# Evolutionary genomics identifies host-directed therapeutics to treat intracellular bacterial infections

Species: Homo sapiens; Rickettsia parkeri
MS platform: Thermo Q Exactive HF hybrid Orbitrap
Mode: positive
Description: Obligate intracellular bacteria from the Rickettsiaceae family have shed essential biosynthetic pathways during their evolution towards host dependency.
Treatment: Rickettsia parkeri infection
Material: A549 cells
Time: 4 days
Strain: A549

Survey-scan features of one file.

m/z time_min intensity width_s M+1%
596.5617 7.12 2.9e6 6 -
575.5014 7.12 2.1e6 6 -
535.5088 7.12 1.6e6 5 -
561.5246 7.12 1.5e6 4 42
667.6055 7.12 8.8e5 6 -
601.5170 7.12 2.0e6 5 45
660.5053 7.13 1.7e6 7 -
1222.0544 7.13 9.6e5 6 65
1513.9835 7.13 8.4e5 6 -
791.6916 7.14 4.2e6 6 -
832.6639 7.14 7.9e6 6 51
620.5980 7.14 6.3e6 6 52
792.6682 7.14 3.0e6 6 59
602.5876 7.14 2.2e6 5 48
1496.9570 7.14 9.2e5 6 86
594.5824 7.15 4.7e6 5 50
354.2850 7.15 3.3e6 305 -
634.6137 7.15 1.5e6 5 41
642.5801 7.15 1.5e6 6 40
616.5646 7.15 1.1e6 5 36
725.3969 7.15 9.9e5 6 -
576.5718 7.16 1.9e6 5 48
766.6554 7.16 1.6e6 5 52
764.5746 7.17 6.0e6 218 -
806.6487 7.17 3.7e6 5 51
802.6237 7.17 2.6e6 6 -
604.6024 7.17 1.2e6 6 44
804.5899 7.17 9.1e5 5 49
578.5876 7.17 2.7e6 5 51
624.6416 7.17 1.2e6 31 -
766.5807 7.17 1.1e6 41 -
850.6320 7.18 1.1e7 6 56
656.5699 7.18 1.1e6 5 25
902.7000 7.18 9.3e5 4 -
365.3051 7.18 8.7e5 7 -
876.6866 7.19 3.3e6 6 66
677.5474 7.19 1.2e6 6 -
849.6847 7.19 2.6e6 5 -
830.6627 7.20 5.0e6 9 43
808.6215 7.20 1.9e6 6 53
